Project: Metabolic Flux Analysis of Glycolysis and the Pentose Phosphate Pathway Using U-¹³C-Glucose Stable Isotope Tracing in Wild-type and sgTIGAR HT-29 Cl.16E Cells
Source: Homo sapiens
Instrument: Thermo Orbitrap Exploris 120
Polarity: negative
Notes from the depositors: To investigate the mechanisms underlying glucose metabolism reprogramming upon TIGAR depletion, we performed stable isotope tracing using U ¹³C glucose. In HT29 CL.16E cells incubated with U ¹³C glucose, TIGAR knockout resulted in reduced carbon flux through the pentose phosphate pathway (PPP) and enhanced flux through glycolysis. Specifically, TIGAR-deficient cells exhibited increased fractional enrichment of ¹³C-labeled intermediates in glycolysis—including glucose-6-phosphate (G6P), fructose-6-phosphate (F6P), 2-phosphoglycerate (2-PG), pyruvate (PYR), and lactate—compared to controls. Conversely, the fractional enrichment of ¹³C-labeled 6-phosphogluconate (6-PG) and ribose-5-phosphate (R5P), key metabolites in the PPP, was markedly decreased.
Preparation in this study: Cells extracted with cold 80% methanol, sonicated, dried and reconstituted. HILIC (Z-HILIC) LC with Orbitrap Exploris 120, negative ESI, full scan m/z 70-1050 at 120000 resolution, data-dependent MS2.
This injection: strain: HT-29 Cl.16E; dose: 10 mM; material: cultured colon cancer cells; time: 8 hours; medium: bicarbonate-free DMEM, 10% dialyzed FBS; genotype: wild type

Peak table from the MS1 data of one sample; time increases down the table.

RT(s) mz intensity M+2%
207 442.6768 2.0e5 -
207 576.5651 1.9e5 -
207 172.8320 1.9e5 -
207 273.9894 1.8e5 -
207 378.1492 1.6e6 -
207 283.0298 1.4e6 -
207 166.8366 1.4e6 -
207 132.8864 1.3e6 -
207 194.9058 1.2e6 -
207 288.0536 9.6e5 -
207 372.1290 9.5e5 -
207 164.8378 9.4e5 -
207 168.8320 8.9e5 -
207 319.0066 7.4e5 -
207 96.9221 6.8e5 -
207 324.0303 6.3e5 -
207 222.0466 6.3e5 -
207 283.0808 5.7e5 -
207 367.1052 5.5e5 -
207 378.1421 5.2e5 -
207 285.0454 4.8e5 -
207 118.0412 4.7e5 -
207 144.8697 4.3e5 -
207 180.8595 4.1e5 -
207 285.0015 3.9e5 -
207 191.0197 3.7e5 -
207 178.8588 3.5e5 -
207 179.0561 3.4e5 -
207 211.0726 3.4e5 -
207 481.9773 3.4e5 -
207 247.1041 3.1e5 -
207 169.8315 3.0e5 -
207 321.0036 2.9e5 -
207 263.1262 2.6e5 -
207 193.0621 2.5e5 -
207 290.0497 2.5e5 -
207 285.0778 2.5e5 -
207 174.8609 2.4e5 -
207 225.0542 2.3e5 -
207 227.0222 2.3e5 -
207 119.0350 2.3e5 -
207 282.0335 2.2e5 -
207 245.0433 2.2e5 -
207 177.8600 2.2e5 -
207 71.0139 2.0e5 -
207 346.9315 1.9e5 -
207 158.8467 1.9e5 -
207 283.0938 1.8e5 -
207 271.0394 7.1e5 -
207 198.9543 4.7e5 -
207 146.8668 4.1e5 -
207 201.0709 3.3e5 -
207 80.9652 3.1e5 -
207 203.0822 2.9e5 -
207 132.8678 1.9e5 -
208 142.9729 3.7e5 -
208 838.0058 2.9e5 -
208 193.9790 2.3e5 -
208 99.9258 5.7e5 -
208 132.0125 2.1e5 -
208 836.6745 2.4e5 -
208 837.3399 2.0e5 -
209 82.9541 6.6e5 -
209 120.0316 2.4e5 -
209 695.3324 2.0e5 -
209 221.0598 1.8e5 -
209 944.0124 1.9e5 -
209 838.6712 2.2e5 -
210 694.6669 2.6e5 -
210 92.9280 1.6e6 -
210 99.9258 8.6e5 -
210 839.3366 2.2e5 -
210 98.0247 2.0e5 -
210 694.0011 2.4e5 -
210 131.0451 2.3e5 -
210 695.9977 2.2e5 -
211 112.9856 5.9e5 -
211 195.9761 2.7e5 -
211 307.1122 2.0e5 -
211 165.8373 1.7e6 -
211 126.0310 3.5e5 -
211 140.9759 3.5e5 -
211 839.0040 2.2e5 -
211 82.0298 2.1e5 -
211 837.0082 2.1e5 -
211 82.9541 1.4e6 -
211 132.0487 4.9e5 -
212 130.8892 1.7e6 -
212 99.9258 9.7e5 -
212 836.0088 2.5e5 -
212 221.9581 2.4e5 -
212 87.9726 1.9e5 -
212 134.8649 1.2e6 -
212 74.0247 7.8e5 -
212 100.0404 4.6e5 -
212 133.0521 3.4e5 -
212 219.1067 3.0e5 -
212 302.0662 1.9e5 -
212 840.0024 2.0e5 -
213 130.8892 1.9e6 -
213 82.9541 1.9e6 -
213 160.8421 1.4e6 -
213 134.8661 6.8e5 -
213 223.9552 2.1e5 -
213 162.8391 1.4e6 -
213 145.0619 4.3e5 -
213 148.0526 4.1e5 -
213 211.0725 2.9e5 -
213 178.8586 2.1e5 -
213 112.9856 8.6e5 -
213 117.0194 7.8e5 -
213 142.0510 5.7e5 -
213 70.9461 3.1e5 -
213 209.1547 2.7e5 -
213 72.9431 2.2e5 -
214 146.0458 1.1e6 -
214 135.8948 8.7e5 -
214 78.9590 6.1e5 -
214 136.8633 5.9e5 -
214 105.0194 2.5e5 -
214 193.9791 2.0e5 -
214 118.9926 2.9e5 -
214 220.0931 6.8e5 -
214 80.9652 5.3e5 -
214 73.0295 4.6e5 -
214 112.9993 2.1e5 -
215 198.9543 8.2e5 -
215 130.0510 2.6e5 -
215 151.0627 8.7e5 -
215 98.0248 6.6e5 -
215 168.9893 5.2e5 -
215 102.0197 3.9e5 -
215 130.0874 7.4e5 -
215 104.0353 7.3e5 -
215 76.0315 3.5e5 -
215 72.0455 2.5e5 -
215 197.9579 2.0e5 -
215 120.0315 2.0e5 -
215 216.9649 2.0e5 -
215 275.9352 1.8e5 -
215 135.8948 1.2e6 -
215 84.0455 4.1e5 -
215 100.0315 3.6e5 -
215 258.9210 3.0e5 -
215 117.0387 2.6e5 -
215 171.0775 2.6e5 -
215 74.0522 2.5e5 -
215 312.9083 2.5e5 -
216 276.9316 8.5e5 -
216 324.0303 7.2e5 -
216 194.9058 7.0e5 -
216 86.0522 3.1e5 -
216 133.0143 2.3e5 -
216 243.0622 1.8e5 -
216 96.9696 8.8e5 -
216 191.0197 4.6e5 -
216 146.8668 4.2e5 -
216 211.0726 3.8e5 -
216 481.9772 3.4e5 -
216 283.0298 1.3e6 -
216 96.9221 1.1e6 -
216 288.0536 9.1e5 -
216 319.0065 8.6e5 -
216 158.9391 5.9e5 -
216 144.8697 3.2e5 -
216 193.0264 3.0e5 -
216 318.9798 2.6e5 -
216 154.9157 1.9e5 -
216 290.0497 1.9e5 -
216 148.8638 1.8e5 -
216 116.9178 1.8e5 -
217 321.0036 4.3e5 -
217 177.8600 3.8e5 -
217 282.0335 3.1e5 -
217 295.0897 3.1e5 -
217 318.0102 2.6e5 -
217 482.1233 2.2e5 -
217 227.0221 1.9e5 -
217 357.0667 1.9e5 -
217 147.0452 1.8e5 -
217 182.9300 1.9e6 -
217 84.9512 1.2e6 -
217 210.8422 6.5e5 -
217 180.8596 6.0e5 -
217 271.0394 5.9e5 -
217 483.1193 4.9e5 -
217 447.1622 4.4e5 -
217 300.0968 3.9e5 -
217 111.0088 2.5e5 -
217 134.8836 2.3e5 -
217 265.0192 2.2e5 -
217 152.9366 2.0e5 -
217 283.0938 1.8e5 -
217 199.8050 9.8e5 -
217 88.0404 7.2e5 -
217 477.0992 3.1e5 -
217 208.9346 2.2e5 -
217 339.0560 2.0e5 -
217 519.0959 1.8e5 -
217 114.0561 1.4e6 -
